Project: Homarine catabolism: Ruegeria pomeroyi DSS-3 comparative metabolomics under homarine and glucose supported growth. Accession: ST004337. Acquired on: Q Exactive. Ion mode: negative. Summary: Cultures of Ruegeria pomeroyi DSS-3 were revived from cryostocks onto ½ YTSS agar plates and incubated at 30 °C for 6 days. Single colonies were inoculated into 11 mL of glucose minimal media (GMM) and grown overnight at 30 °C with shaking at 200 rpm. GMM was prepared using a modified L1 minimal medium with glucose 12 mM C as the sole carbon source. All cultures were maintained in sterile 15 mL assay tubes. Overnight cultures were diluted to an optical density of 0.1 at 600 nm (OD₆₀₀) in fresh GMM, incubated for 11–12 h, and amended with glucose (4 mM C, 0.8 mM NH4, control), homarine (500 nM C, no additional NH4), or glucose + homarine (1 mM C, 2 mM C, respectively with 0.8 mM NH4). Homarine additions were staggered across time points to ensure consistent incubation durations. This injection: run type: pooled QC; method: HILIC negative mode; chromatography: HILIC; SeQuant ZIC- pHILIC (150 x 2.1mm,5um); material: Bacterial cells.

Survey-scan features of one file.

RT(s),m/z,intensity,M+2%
1411,165.0660,6.9e4,-
1411,157.0112,6.7e4,-
1411,152.0342,6.0e4,-
1412,76.9688,3.2e5,-
1412,156.9075,1.9e5,-
1412,183.0669,7.6e4,-
1412,78.9578,6.5e4,-
1412,108.0321,5.3e4,-
1413,160.9091,6.4e4,-
1415,116.0341,2.0e5,-
1415,200.0936,7.1e4,-
1415,76.9901,6.5e4,-
1415,229.0728,6.1e4,-
1415,140.0536,4.2e4,-
1416,165.0773,1.8e5,-
1416,184.0621,1.1e5,-
1416,63.9994,7.8e4,-
1416,158.9078,6.1e4,-
1417,61.0166,1.7e5,-
1417,201.0413,7.2e4,-
1418,61.0006,3.2e5,-
1418,202.0728,3.0e5,-
1418,61.0087,1.3e5,-
1418,164.0650,1.1e5,-
1418,246.0994,1.0e5,-
1418,231.0885,9.1e4,-
1418,169.0246,7.7e4,-
1418,192.0522,6.5e4,-
1418,121.0589,6.5e4,-
1418,103.0388,5.7e4,-
1418,149.0710,5.2e4,-
1419,146.0713,1.8e5,-
1419,199.0619,1.7e5,-
1419,228.0887,1.5e5,-
1419,75.9933,8.4e4,-
1419,137.0709,8.2e4,-
1419,144.9744,7.2e4,-
1419,202.0617,6.1e4,-
1419,113.0232,5.0e4,-
1420,135.0301,2.8e5,-
1420,201.0776,1.9e5,-
1420,142.0612,1.6e5,-
1420,220.0836,1.5e5,-
1420,61.0031,1.1e5,-
1420,87.0269,8.4e4,-
1420,241.0840,6.5e4,-
1420,167.0647,6.1e4,-
1420,163.0697,5.2e4,-
1420,103.0289,5.1e4,-
1420,146.0459,4.9e4,-
1421,151.0696,8.7e4,-
1422,120.0317,4.2e4,-
1423,91.0208,1.5e5,-
1423,121.0282,1.2e5,-
1423,159.0402,6.8e4,-
1424,162.0776,1.2e5,-
1424,185.0461,1.1e5,-
1424,124.0585,7.1e4,-
1425,157.0510,3.7e5,-
1425,171.0668,3.5e5,-
1425,97.0112,5.2e4,-
1426,173.0461,3.9e5,-
1426,164.0820,1.2e5,-
1426,185.0824,9.3e4,-
1426,61.0141,9.0e4,-
1426,68.0241,6.8e4,-
1426,171.1381,6.5e4,-
1426,222.0628,6.4e4,-
1427,147.0666,4.3e5,-
1427,205.0726,4.1e5,-
1427,112.0028,3.7e5,-
1427,117.0197,3.4e5,-
1427,137.0457,3.4e5,-
1427,203.0568,3.3e5,-
1427,89.0133,2.8e5,-
1427,147.0302,2.7e5,-
1427,180.0771,2.3e5,-
1427,232.0837,2.2e5,-
1427,188.0571,2.1e5,-
1427,221.0676,2.1e5,-
1427,159.0303,1.9e5,-
1427,190.0728,1.9e5,-
1427,174.0665,1.8e5,-
1427,149.0540,1.8e5,-
1427,207.0882,1.8e5,-
1427,169.0610,1.8e5,-
1427,140.0343,1.7e5,-
1427,176.0570,1.7e5,-
1427,160.0619,1.6e5,-
1427,118.0036,1.6e5,-
1427,219.0883,1.6e5,-
1427,188.0459,1.5e5,-
1427,244.0838,1.4e5,-
1427,200.0572,1.4e5,-
1427,142.0400,1.3e5,-
1427,119.0351,1.2e5,-
1427,172.9695,1.2e5,-
1427,147.0554,1.2e5,-
1427,144.0193,1.2e5,-
1427,204.0885,1.1e5,-
1427,178.0726,1.1e5,-
1427,174.0778,1.1e5,-
1427,216.0522,1.1e5,-
1427,229.0727,1.0e5,-
1427,156.0558,1.0e5,-
1427,195.0880,1.0e5,-
1427,219.0520,1.0e5,-
1427,236.0787,9.9e4,-
1427,214.0802,9.7e4,-
1427,211.0831,9.2e4,-
1427,229.0840,9.1e4,-
1427,84.0442,8.5e4,-
1427,175.0253,8.2e4,-
1427,141.0005,8.2e4,-
1427,141.0489,7.9e4,-
1428,61.0164,1.5e5,-
1428,259.0950,5.5e4,-
1429,164.0570,8.2e4,-
1429,152.0821,8.2e4,-
1429,122.0712,6.8e4,-
1429,247.0836,5.9e4,-
1429,158.0461,1.2e5,-
1429,90.0184,1.1e5,-
1429,84.9894,9.9e4,-
1429,240.0888,6.3e4,-
1429,185.0563,6.2e4,-
1429,103.0388,5.3e4,-
1430,177.0774,3.7e5,-
1430,218.0679,2.4e5,-
1430,216.0886,2.1e5,-
1430,158.0715,7.6e4,-
1430,194.0677,6.7e4,-
1431,188.0652,5.6e4,-
1432,196.0621,6.6e4,-
1432,283.2641,6.1e4,-
1433,108.0555,2.2e5,-
1433,167.0647,8.0e4,-
1434,217.0726,2.5e5,-
1434,206.0678,1.2e5,-
1434,204.0522,1.0e5,-
1434,179.0454,9.8e4,-
1434,152.0344,9.8e4,-
1434,163.0253,9.5e4,-
1434,155.0354,6.5e4,-
1435,176.0821,1.0e5,-
1435,143.0352,8.5e4,-
1435,120.0318,7.0e4,-
1436,96.0555,2.5e5,-
1436,92.0323,1.9e5,-
1436,101.0595,1.7e5,-
1436,121.0283,1.1e5,-
1437,141.0659,1.9e5,-
1437,112.0266,1.1e5,-
1437,128.0535,5.1e4,-
1438,115.0290,1.1e5,-
1438,226.0730,8.5e4,-
1438,234.0993,8.4e4,-
1438,152.0818,5.9e4,-
1438,163.0697,5.8e4,-
1439,167.0566,2.3e5,-
1439,123.0382,2.0e5,-
1439,100.9980,1.6e5,-
1439,94.0398,1.6e5,-
1439,80.0129,1.1e5,-
1439,203.0933,1.1e5,-
1439,174.0777,1.1e5,-
1439,260.0791,1.1e5,-
1439,97.0112,1.0e5,-
1439,226.8047,9.2e4,-
1439,181.0360,8.8e4,-
1439,84.0206,8.2e4,-
1439,234.0630,7.9e4,-
1439,103.0289,7.0e4,-
1439,107.0603,6.9e4,-
1439,121.9985,6.8e4,-
1439,264.0738,4.8e4,-
1439,205.0360,4.5e4,-
1440,162.0300,2.8e5,-
1440,135.0383,1.5e5,-
1440,121.0281,1.4e5,-
1440,96.0442,1.2e5,-
1440,61.0088,9.9e4,-
1440,142.0499,8.5e4,-
1440,250.0944,8.4e4,-
1440,237.0989,7.9e4,-
1440,111.0381,6.3e4,-
1441,61.0166,2.1e5,-
1441,189.0411,1.8e5,-
1441,117.0446,1.2e5,-
1441,202.0617,7.8e4,-
1441,192.0521,7.6e4,-
1441,271.0953,4.7e4,-
1442,168.0770,1.3e5,-
1442,93.0195,9.9e4,-
1442,68.0241,7.9e4,-
1443,116.0243,4.3e5,-
1443,193.0724,4.2e5,-
1443,112.0392,4.2e5,-
1443,137.0457,3.6e5,-
1443,177.0410,3.4e5,-
1443,135.0553,3.3e5,-
1443,104.0242,3.0e5,-
1443,184.0720,1.6e5,-
1443,153.0408,1.5e5,-
1443,172.0508,1.4e5,-
1443,151.0251,1.4e5,-
1443,90.0183,1.2e5,-
1443,181.0611,1.2e5,-
1443,215.0569,1.1e5,-
1443,81.0082,9.4e4,-
1443,259.0950,6.7e4,-
1443,162.0412,6.5e4,-
1443,186.0414,5.7e4,-
1443,106.0160,1.2e5,-
1443,165.0661,1.1e5,-
1443,119.0603,1.0e5,-
1443,262.0946,9.3e4,-
1443,227.0572,8.1e4,-
1443,151.0333,7.3e4,-
1443,148.0619,5.8e4,-
1444,89.0232,1.5e5,-
1444,124.0029,1.3e5,-
1444,146.0543,1.0e5,-
1444,94.0115,6.9e4,-
1444,123.0664,5.7e4,-
1444,123.9665,5.0e4,-
1445,123.0300,2.5e5,-
1445,158.0350,2.0e5,-
1445,209.0675,2.0e5,-
1445,135.0665,1.6e5,-
1445,223.0832,1.6e5,-
1445,161.0348,1.1e5,-
1445,139.0614,1.0e5,-
1445,82.0160,9.4e4,-
1445,145.0397,8.3e4,-
1445,123.9216,7.0e4,-
1445,247.0835,6.2e4,-
1446,176.0458,3.9e5,-
1446,165.0297,2.2e5,-
1446,130.0135,2.2e5,-
1446,122.0236,2.1e5,-
1446,192.0772,1.6e5,-
1446,95.0602,1.0e5,-
1446,151.0378,9.1e4,-
1446,226.0831,8.6e4,-
1446,85.9983,8.3e4,-
1446,125.0457,7.1e4,-
1446,188.9537,5.7e4,-
1446,228.0695,5.5e4,-
1446,156.0294,4.9e4,-
1447,149.0347,4.4e5,-
1447,163.0504,1.6e5,-
1447,176.0650,9.1e4,-
1447,164.0568,7.3e4,-
1447,113.0232,7.0e4,-
1447,76.9901,6.6e4,-
1447,198.0879,5.2e4,-
1447,129.0659,4.8e4,-
1447,197.0561,4.8e4,-
1448,132.0193,2.9e5,-
1448,79.0289,2.4e5,-
1448,96.0272,1.2e5,-
1448,174.0412,1.1e5,-
1448,222.0629,7.8e4,-
1448,105.0180,7.7e4,-
1448,190.0808,6.3e4,-
1449,151.0615,2.4e5,-
1449,230.1044,6.3e4,-
1449,231.0885,6.2e4,-
1450,61.0359,1.2e5,-
1450,109.0225,8.8e4,-
1450,229.0728,8.4e4,-
1450,112.0586,4.8e4,-
1451,115.0025,7.6e4,-
1452,163.0697,5.5e4,-
1453,99.0551,1.3e5,-
1453,234.0994,8.6e4,-
1453,142.0499,5.8e4,-
1454,106.0159,1.5e5,-
1454,206.0566,1.2e5,-
1454,120.0273,8.2e4,-
1455,69.0163,2.7e5,-
1455,235.0834,1.2e5,-
1455,141.0489,7.2e4,-
1456,80.0129,1.2e5,-
1456,112.0222,1.0e5,-
1456,108.0079,9.6e4,-
1456,200.0670,7.4e4,-
1456,328.9249,6.9e4,-
1456,223.0468,5.3e4,-
1457,61.0020,2.5e5,-
1457,153.0660,1.7e5,-
1457,196.0721,1.5e5,-
1457,71.0239,1.2e5,-
1457,126.0662,9.6e4,-
1457,171.1382,8.8e4,-
1457,155.0089,8.7e4,-
1458,213.0735,1.0e5,-
1458,256.8905,7.1e4,-
1458,61.0264,6.0e4,-
1458,123.0077,4.5e4,-
1459,248.0788,1.1e5,-
1459,267.0736,6.7e4,-
1459,154.9589,5.1e4,-
1460,106.0159,1.1e5,-
1460,231.0884,7.2e4,-
1460,274.0943,4.8e4,-
1460,67.0006,7.8e4,-
1460,63.9994,7.6e4,-
1461,190.0615,2.0e5,-
1461,181.0724,1.9e5,-
1461,172.9696,8.6e4,-
1461,126.0546,7.6e4,-
1461,158.0562,6.9e4,-
1461,154.9464,5.6e4,-
1463,192.0408,1.7e5,-
1463,194.0677,8.0e4,-
1463,61.0085,7.0e4,-
1463,264.0738,6.6e4,-
1463,144.0408,6.2e4,-
1463,201.0413,6.0e4,-
1463,246.0630,5.9e4,-
1463,143.0088,5.5e4,-
1463,259.0951,4.1e4,-
1463,102.0548,1.6e5,-
1463,203.0933,8.3e4,-
1463,127.9978,8.2e4,-
1463,246.0995,7.9e4,-
1463,140.0537,6.1e4,-
1463,103.0290,5.6e4,-
1463,131.0239,5.3e4,-
1463,162.0412,4.6e4,-
1463,263.0783,4.2e4,-
1464,151.0139,1.2e5,-
1464,176.0821,7.6e4,-
1464,68.0241,5.6e4,-
1464,68.9969,5.4e4,-
1464,162.0493,5.4e4,-
1465,135.0301,4.3e5,-
1465,112.0140,2.4e5,-
1465,195.0517,1.8e5,-
1465,83.0319,1.2e5,-
1465,184.0620,8.0e4,-
1465,84.0442,7.5e4,-
1465,211.0832,7.4e4,-
1465,190.0808,6.6e4,-
1465,181.0248,5.3e4,-
1465,229.0839,4.9e4,-
1466,108.0443,1.2e5,-
1466,174.0301,1.0e5,-
1466,196.0358,8.5e4,-
1466,224.0671,8.5e4,-
1466,130.0499,7.9e4,-
1467,155.0088,7.7e4,-
1467,250.9474,6.5e4,-
1467,123.9671,6.4e4,-
1467,111.0076,4.5e4,-
1468,239.0784,8.0e4,-
1468,124.0267,7.5e4,-
1468,157.0113,6.1e4,-
1468,260.0790,6.0e4,-
1468,156.0293,5.9e4,-
1468,119.0477,5.2e4,-
1468,185.0822,4.7e4,-
1469,64.0054,8.0e4,-
1469,221.1039,5.6e4,-
1470,145.0397,6.8e4,-
1470,64.0180,6.3e4,-
1470,237.1241,4.6e4,-
1471,85.9984,1.2e5,-
1471,113.0232,8.4e4,-
1471,258.0995,4.8e4,-
1472,101.0232,3.1e5,-
1472,121.0284,1.1e5,-
1472,214.0809,7.8e4,-
1472,94.0115,6.9e4,-
1472,63.9611,6.1e4,-
1472,216.0523,5.9e4,-
1473,226.8042,7.6e4,-
1473,146.0455,7.2e4,-
1473,73.0395,6.9e4,-
1474,98.0428,8.5e4,-
1475,115.9977,5.9e4,-
1476,112.9981,2.9e5,-
1476,153.0490,1.1e5,-
1476,251.0785,8.7e4,-
1476,176.0821,6.6e4,-
1476,79.0160,5.1e4,-
1477,115.0501,2.8e5,-
1477,106.0161,1.3e5,-
1477,121.0283,1.1e5,-
1478,74.9926,3.5e5,-
1478,170.0563,3.1e5,-
1478,194.0565,2.9e5,-
1478,124.0141,2.7e5,-
1478,166.0250,2.0e5,-
1478,90.0184,1.9e5,-
1478,142.0248,1.8e5,-
1478,233.0678,1.2e5,-
1478,219.0520,1.1e5,-
